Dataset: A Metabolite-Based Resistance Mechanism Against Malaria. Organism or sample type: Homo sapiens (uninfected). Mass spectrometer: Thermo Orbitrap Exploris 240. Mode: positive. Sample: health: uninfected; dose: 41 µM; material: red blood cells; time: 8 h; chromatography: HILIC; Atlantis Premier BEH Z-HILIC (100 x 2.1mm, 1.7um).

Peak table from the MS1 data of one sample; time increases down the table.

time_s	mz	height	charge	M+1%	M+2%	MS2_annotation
825	115.086	2.3e6	1	5	-	C5H11N2O+
825	70.065	9.6e5	1	5	-
828	74.096	8.9e6	-	-	-
833	74.096	1.0e7	-	-	-
836	74.096	9.1e6	-	-	-
841	74.096	9.3e6	-	-	-
847	74.096	9.3e6	-	-	-
850	74.096	9.0e6	-	-	-
860	74.096	9.1e6	-	-	-
873	74.096	8.6e6	-	-	-
887	74.096	8.1e6	-	-	-
887	427.094	8.8e5	1	15	11
900	74.096	7.3e6	-	-	-
913	74.096	6.8e6	-	-	-
919	584.088	8.0e5	1	20	-
932	799.422	8.0e5	-	-	-
934	74.096	5.6e6	-	-	-
946	757.452	1.4e6	-	-	-
946	68.129	7.2e5	-	-	-
948	891.059	1.8e6	-	-	-
948	252.163	1.6e6	2	20	-
948	666.070	7.9e5	-	-	-
950	613.158	3.1e7	1	24	7
950	890.823	6.3e6	-	-	-
950	890.706	5.4e6	1	7	3
950	841.167	4.8e6	3	87	-
950	757.351	1.9e6	-	-	-
950	68.129	1.3e6	-	-	-
950	721.287	7.1e5	-	-	-
950	889.821	6.7e5	-	-	-
951	841.278	7.9e6	-	-	-
951	841.222	6.5e6	-	-	-
951	797.159	5.1e6	-	-	-
951	890.647	5.0e6	-	-	-
951	890.882	4.7e6	-	-	-
951	797.211	4.5e6	-	-	-
951	890.941	4.0e6	-	-	-
951	841.111	3.4e6	3	160	-
951	841.611	2.8e6	-	-	-
951	841.667	2.4e6	-	-	-
951	890.470	2.2e6	-	-	-
951	757.201	1.9e6	-	-	-
951	796.843	1.5e6	-	-	-
951	841.000	1.3e6	-	-	-
951	757.502	1.0e6	-	-	-
951	635.140	9.7e5	1	26	-
951	891.177	8.9e5	1	28	-
951	799.369	8.5e5	-	-	-
951	721.192	7.0e5	-	-	-
951	759.552	6.8e5	-	-	-
952	841.389	6.7e6	-	-	-
952	890.764	5.9e6	-	-	-
952	797.001	4.3e6	-	-	-
952	890.588	3.7e6	-	-	-
952	841.556	3.6e6	-	-	-
952	891.000	3.0e6	-	-	-
952	841.723	1.5e6	-	-	-
952	891.118	1.3e6	-	-	-
952	797.422	1.2e6	-	-	-
952	890.411	9.9e5	-	-	-
952	840.943	8.8e5	-	-	-
952	757.051	8.3e5	2	72	-
952	799.527	7.6e5	-	-	-
952	838.887	6.9e5	-	-	-
953	74.096	4.7e6	-	-	-
953	890.529	2.8e6	-	-	-
953	757.101	1.2e6	-	-	-
955	841.056	2.5e6	-	-	-
955	840.332	7.1e5	-	-	-
956	841.334	7.1e6	-	-	-
956	799.264	9.3e5	-	-	-
956	799.317	8.2e5	-	-	-
957	797.054	4.6e6	-	-	-
967	356.075	1.0e6	-	-	-
968	797.106	4.8e6	-	-	-
968	796.948	3.3e6	-	-	-
968	796.895	2.4e6	-	-	-
969	797.317	2.5e6	-	-	-
969	759.501	7.2e5	-	-	-
970	757.401	1.6e6	-	-	-
971	757.051	6.9e5	-	-	-
973	797.369	1.7e6	-	-	-
974	757.151	1.6e6	-	-	-
978	843.611	6.7e5	-	-	-
979	799.317	7.6e5	-	-	-
979	797.264	3.4e6	-	-	-
989	757.301	2.0e6	-	-	-
990	759.401	6.7e5	-	-	-
994	757.251	2.2e6	-	-	-
994	840.388	7.4e5	-	-	-
998	796.790	8.4e5	-	-	-
1000	842.721	1.3e6	-	-	-
1000	892.234	7.1e5	-	-	-
1001	892.175	7.9e5	1	62	-
1003	842.443	1.5e6	-	-	-
1003	842.555	1.4e6	-	-	-
1003	842.499	1.4e6	-	-	-
1003	842.889	9.1e5	1	77	-
1003	151.035	1.2e7	1	5	15
1003	265.015	2.0e6	1	20	25
1003	110.008	1.5e6	1	13	14
1003	842.610	1.4e6	-	-	-
1003	169.046	1.3e6	1	15	16
1003	798.263	1.2e6	-	-	-
1003	891.939	9.9e5	1	28	-
1003	842.332	9.3e5	3	132	-
1003	843.832	8.1e5	-	-	-
1003	798.105	7.9e5	-	-	-
1003	842.833	6.7e5	-	-	-
1004	152.036	1.5e6	-	-	-
1007	891.998	1.3e6	-	-	-
1007	892.116	9.7e5	-	-	-
1007	759.451	8.3e5	1	37	-
1007	843.555	7.0e5	-	-	-
1008	798.368	9.5e5	-	-	-
1008	843.776	7.9e5	-	-	-
1009	892.057	1.4e6	-	-	-
1009	842.276	8.0e5	2	132	-
1010	843.721	1.1e6	-	-	-
1010	798.157	7.8e5	-	-	-
1012	757.402	1.8e6	-	-	-
1012	798.315	1.1e6	-	-	-
1012	798.210	8.2e5	-	-	-
1012	798.052	6.7e5	-	-	-
1013	842.388	9.0e5	-	-	-
1013	796.790	6.9e5	-	-	-
1013	757.551	6.9e5	-	-	-
1020	796.843	1.3e6	-	-	-
1029	843.611	7.6e5	-	-	-
1032	840.443	7.4e5	-	-	-
1033	797.370	1.5e6	-	-	-
1035	891.118	9.9e5	-	-	-
1035	840.499	7.5e5	-	-	-
1036	797.475	7.9e5	-	-	-
1037	757.201	1.4e6	-	-	-
1037	889.882	6.8e5	-	-	-
1038	757.501	7.8e5	1	19	-
1039	757.251	1.6e6	1	14	-
1041	74.096	9.4e6	-	-	-
1047	74.096	1.3e7	-	-	-
1049	74.096	1.7e7	-	-	-
1050	111.092	9.4e5	-	-	-	C6H11N2+
1051	74.096	1.8e7	-	-	-
1056	74.096	1.9e7	1	5	-
1057	74.096	1.8e7	1	5	-
1057	111.092	8.9e5	-	-	-	C6H11N2+
1060	74.096	1.8e7	-	-	-
1061	74.096	1.8e7	-	-	-
1062	74.096	1.8e7	-	-	-
1064	74.096	1.8e7	-	-	-
1066	74.096	1.7e7	-	-	-
1070	74.096	1.5e7	-	-	-
1070	111.091	7.1e5	-	-	-	C6H11N2+
1072	74.096	1.5e7	-	-	-
1081	74.096	7.3e6	-	-	-
1084	74.096	8.6e6	-	-	-
1088	74.096	8.8e6	1	0	-
1095	74.096	1.0e7	-	-	-
1104	74.096	1.1e7	1	0	-
1107	74.096	1.2e7	-	-	-
1109	74.096	1.1e7	-	-	-
1112	74.096	1.1e7	-	-	-
1116	74.096	1.1e7	-	-	-
1125	74.096	9.2e6	-	-	-
1128	74.096	8.8e6	-	-	-
1139	74.096	7.4e6	-	-	-
1145	74.096	6.6e6	1	0	-
1155	74.096	6.1e6	-	-	-
1168	74.096	7.4e6	-	-	-
1170	74.096	8.6e6	-	-	-
1175	74.096	7.1e6	1	0	-
1177	74.096	8.0e6	-	-	-
1180	74.096	6.8e6	-	-	-
1198	74.096	6.1e6	-	-	-
